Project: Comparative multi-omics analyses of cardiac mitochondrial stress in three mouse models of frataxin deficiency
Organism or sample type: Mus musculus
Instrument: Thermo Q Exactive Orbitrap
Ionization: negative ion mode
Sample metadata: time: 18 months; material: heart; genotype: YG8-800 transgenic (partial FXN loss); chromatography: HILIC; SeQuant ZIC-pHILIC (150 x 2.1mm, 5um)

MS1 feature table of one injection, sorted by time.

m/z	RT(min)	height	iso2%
119.031	15.69	3.5e4	-
191.012	15.71	1.4e5	-
114.936	15.73	7.1e4	-
391.040	15.76	4.5e4	-
166.051	15.76	4.5e4	-
467.175	15.76	2.8e4	-
445.193	15.78	3.6e4	-
255.107	15.80	3.4e5	-
131.082	15.80	2.9e5	-
369.198	15.80	6.9e4	-
375.066	15.80	5.0e4	-
235.953	15.80	4.4e4	-
293.063	15.82	1.5e5	-
237.124	15.82	9.1e4	-
347.216	15.82	7.2e4	-
191.090	15.82	4.7e4	-
238.870	15.82	4.0e4	-
156.078	15.82	4.0e4	-
190.950	15.82	3.7e4	-
271.081	15.84	1.9e5	-
240.871	15.84	6.6e4	-
208.934	15.84	6.5e4	-
174.102	15.84	6.5e4	-
337.110	15.84	6.4e4	-
237.871	15.84	4.5e4	-
209.081	15.84	3.7e4	-
234.872	15.84	3.5e4	-
231.063	15.86	3.4e4	-
277.089	15.86	2.8e4	-
579.027	15.97	1.6e5	-
150.001	15.97	3.8e4	-
176.035	15.97	3.0e4	-
191.012	15.99	9.3e4	-
289.010	15.99	4.5e4	-
190.948	15.99	3.5e4	-
174.947	16.04	2.0e5	-
308.057	16.08	4.5e4	-
187.120	16.11	4.1e4	-
252.924	16.13	5.3e4	-
119.031	16.13	3.2e4	-
372.971	16.20	1.4e5	-
248.023	16.20	4.4e4	-
371.974	16.20	3.8e4	-
138.031	16.20	2.9e4	-
154.975	16.22	6.0e4	-
120.035	16.26	2.8e4	-
394.906	16.31	4.4e4	-
430.873	16.31	3.8e4	-
119.031	16.31	3.3e4	-
270.102	16.33	2.7e5	-
127.040	16.33	8.6e4	-
121.031	16.33	8.6e4	-
163.040	16.33	3.9e4	-
410.879	16.33	3.3e4	-
312.903	16.35	3.1e4	-
292.958	16.37	8.0e4	-
171.030	16.40	7.8e4	-
191.012	16.40	6.3e4	-
406.902	16.42	8.7e4	-
150.001	16.42	3.3e4	-
328.925	16.44	1.2e5	-
250.948	16.44	6.1e4	-
408.890	16.44	6.0e4	-
274.872	16.51	4.4e4	-
290.945	16.51	3.8e4	-
196.895	16.55	1.5e5	-
177.019	16.57	3.2e4	-
150.001	16.57	3.1e4	-
274.881	16.60	5.5e4	-
350.860	16.60	4.8e4	-
270.889	16.62	3.4e4	-
184.955	16.62	2.9e4	-
194.896	16.62	2.9e4	-
216.854	16.64	1.4e5	-
273.883	16.64	1.3e5	-
294.831	16.64	5.7e4	-
132.900	16.64	3.0e4	-
192.911	16.69	2.1e5	-
135.895	16.69	5.9e4	-
118.927	16.69	5.9e4	-
200.961	16.69	3.4e4	-
117.929	16.71	2.3e5	-
114.934	16.73	1.0e5	-
217.854	16.73	3.3e4	-
196.903	16.75	1.6e5	-
136.892	16.78	1.5e5	-
109.029	16.78	4.5e4	-
196.984	16.78	4.4e4	-
298.931	16.84	5.9e4	-
141.011	16.89	3.3e4	-
119.030	16.89	3.3e4	-
235.953	16.98	8.1e4	-
150.056	16.98	4.2e4	-
119.039	16.98	3.0e4	-
150.001	17.07	3.1e4	-
282.958	17.09	1.3e5	-
260.976	17.11	1.6e5	-
150.001	17.18	2.7e4	-
153.019	17.27	8.3e4	-
123.045	17.27	2.8e4	-
118.918	17.29	4.2e4	-
143.021	17.36	4.9e4	-
103.040	17.38	1.8e5	-
328.984	17.38	4.9e4	-
177.034	17.38	3.1e4	-
94.981	17.47	1.0e5	-
364.960	17.49	9.8e4	-
352.105	17.49	3.9e4	-
116.934	17.54	3.0e4	-
141.012	17.56	3.6e4	-
150.001	17.56	3.4e4	-
115.040	17.60	3.2e5	-
122.025	17.60	2.7e5	-
116.972	17.63	1.0e5	-
142.996	17.63	4.5e4	-
286.974	17.63	3.8e4	-
119.031	17.63	3.0e4	-
172.958	17.65	2.6e5	-
263.012	17.65	7.6e4	-
204.970	17.65	5.5e4	-
112.937	17.65	5.1e4	-
142.020	17.67	2.5e5	-
118.969	17.67	3.8e4	-
100.986	17.69	3.7e4	-
452.939	17.69	3.4e4	-
99.006	17.72	3.4e5	-
119.031	17.72	3.3e4	-
223.020	17.74	2.6e5	-
246.981	17.74	1.0e5	-
232.979	17.74	6.3e4	-
291.027	17.76	3.7e4	-
125.044	17.76	3.5e4	-
446.964	17.78	4.4e4	-
345.015	17.81	4.4e4	-
374.961	17.81	2.9e4	-
299.002	17.83	4.1e4	-
181.009	17.85	1.1e5	-
152.035	17.85	7.7e4	-
141.023	17.85	4.5e4	-
434.928	17.85	4.2e4	-
119.039	17.85	3.4e4	-
305.023	17.87	1.3e5	-
119.031	17.92	3.1e4	-
256.991	17.94	1.1e5	-
261.017	17.94	4.5e4	-
127.001	17.94	4.0e4	-
388.892	17.94	3.1e4	-
141.012	17.96	3.6e4	-
137.004	17.99	2.2e5	-
263.035	17.99	1.9e5	-
143.991	17.99	8.2e4	-
214.981	17.99	6.9e4	-
173.957	17.99	3.0e4	-
145.062	18.03	7.8e4	-
201.025	18.05	3.1e5	-
133.014	18.05	2.3e5	-
89.996	18.05	6.9e4	-
283.028	18.05	5.3e4	-
103.999	18.05	4.7e4	-
203.023	18.05	3.7e4	-
103.004	18.08	1.5e5	-
299.006	18.08	3.0e4	-
88.988	18.17	4.9e4	-
153.991	18.17	3.4e4	-
154.975	18.21	7.5e4	-
92.011	18.28	2.5e5	-
90.020	18.31	9.5e4	-
134.895	18.31	5.1e4	-
73.017	18.35	6.4e4	-
161.913	18.35	5.2e4	-
196.895	18.35	2.9e4	-
201.906	18.38	7.1e4	-
159.965	18.44	4.2e4	-
395.089	18.49	3.6e4	-
346.056	18.51	7.5e4	-
194.946	18.51	5.1e4	-
147.946	18.51	3.2e4	-
172.970	18.56	5.7e4	-
174.947	18.56	5.2e4	-
181.947	18.58	2.1e5	-
137.003	18.58	1.6e5	-
191.020	18.58	1.3e5	-
143.991	18.58	1.0e5	-
101.981	18.58	9.9e4	-
199.170	18.58	6.6e4	-
100.986	18.58	6.3e4	-
216.928	18.58	5.9e4	-
119.947	18.58	5.5e4	-
214.981	18.58	5.2e4	-
78.959	18.58	4.9e4	-
204.970	18.58	4.7e4	-
283.264	18.58	4.1e4	-
173.009	18.58	4.0e4	-
263.950	18.58	3.4e4	-
129.092	18.58	3.3e4	-
142.998	18.58	3.1e4	-
270.102	18.60	1.1e5	-
124.004	18.63	1.1e5	-
220.147	18.67	4.1e4	-
83.996	18.67	3.4e4	-
